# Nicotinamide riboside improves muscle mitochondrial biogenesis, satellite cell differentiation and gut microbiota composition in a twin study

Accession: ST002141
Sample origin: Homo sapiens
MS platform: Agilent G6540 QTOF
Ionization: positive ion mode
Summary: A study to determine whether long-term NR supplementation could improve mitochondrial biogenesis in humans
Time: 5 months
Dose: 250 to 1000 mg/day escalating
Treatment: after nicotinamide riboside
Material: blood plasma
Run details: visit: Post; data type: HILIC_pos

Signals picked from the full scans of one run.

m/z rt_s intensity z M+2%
193.143 691 1.1e3 - -
425.366 691 1.1e3 - -
123.055 691 6.3e2 - -
200.201 691 5.8e2 - -
240.198 691 4.4e2 - -
196.127 691 4.0e2 - -
432.283 691 3.9e2 - -
454.375 692 6.5e2 - -
227.173 692 1.8e3 - -
290.284 692 6.0e2 - -
280.239 692 5.5e2 - -
126.109 692 4.1e2 - -
245.197 692 3.8e2 - -
172.099 692 3.8e2 - -
224.128 693 6.8e2 - -
181.170 693 6.5e2 - -
200.164 693 6.3e2 - -
364.306 693 5.7e2 - -
223.988 694 6.8e2 - -
343.295 694 3.9e2 - -
318.317 694 3.9e2 - -
367.374 694 3.9e2 - -
300.208 694 8.1e2 - -
288.251 694 4.3e2 - -
279.161 695 7.2e2 - -
114.056 695 6.4e2 - -
244.264 695 6.2e2 - -
153.138 695 5.7e2 - -
145.985 695 1.8e3 - -
216.194 695 7.9e2 - -
179.128 695 4.7e2 - -
280.238 695 4.6e2 - -
365.340 696 6.4e2 - -
211.087 696 4.4e2 - -
267.172 696 4.1e2 - -
322.282 697 6.9e2 - -
228.230 697 4.5e2 - -
337.325 697 8.5e2 - -
150.076 697 5.1e2 - -
711.206 697 4.2e2 - -
183.104 697 4.0e2 - -
209.202 697 3.8e2 - -
334.308 698 9.6e2 - -
394.164 698 8.6e2 - -
209.161 698 6.0e2 - -
230.175 698 5.9e2 - -
484.407 698 5.3e2 - -
313.328 698 4.5e2 - -
251.157 698 4.4e2 - -
185.165 698 4.0e2 - -
253.184 698 3.8e2 - -
396.329 698 5.6e2 - -
396.356 698 5.5e2 - -
300.201 699 7.3e2 - -
124.040 699 7.1e2 - -
688.520 699 6.8e2 - -
211.171 699 5.0e2 - -
225.125 699 4.7e2 - -
152.101 699 4.1e2 - -
251.186 700 7.3e2 - -
251.153 700 6.8e2 - -
178.122 700 5.0e2 - -
406.203 700 4.3e2 - -
198.158 700 5.5e2 - -
297.241 700 5.1e2 - -
422.345 700 4.9e2 - -
235.133 700 4.3e2 - -
257.222 701 9.6e2 - -
144.137 701 4.4e2 - -
211.143 701 4.7e2 - -
498.398 702 7.1e2 - -
199.180 702 5.4e2 - -
138.101 702 5.0e2 - -
198.184 702 4.7e2 - -
372.274 703 7.9e2 - -
142.090 703 5.2e2 - -
356.076 703 5.1e2 - -
267.206 703 4.3e2 - -
239.149 704 1.2e3 - -
209.164 704 7.8e2 - -
410.348 704 5.3e2 - -
237.232 705 9.4e2 - -
213.143 705 5.8e2 - -
279.157 705 5.7e2 - -
200.166 705 5.4e2 - -
268.227 705 5.1e2 - -
246.147 705 5.3e2 - -
645.497 705 4.9e2 - -
202.145 705 3.7e2 - -
429.340 706 6.1e2 - -
193.157 706 4.1e2 - -
184.145 706 3.7e2 - -
365.345 706 6.6e2 - -
547.399 706 6.5e2 - -
167.117 706 6.4e2 - -
343.297 706 4.3e2 - -
133.076 706 4.2e2 - -
243.288 707 1.2e3 - -
367.376 707 6.0e2 - -
300.201 707 5.5e2 - -
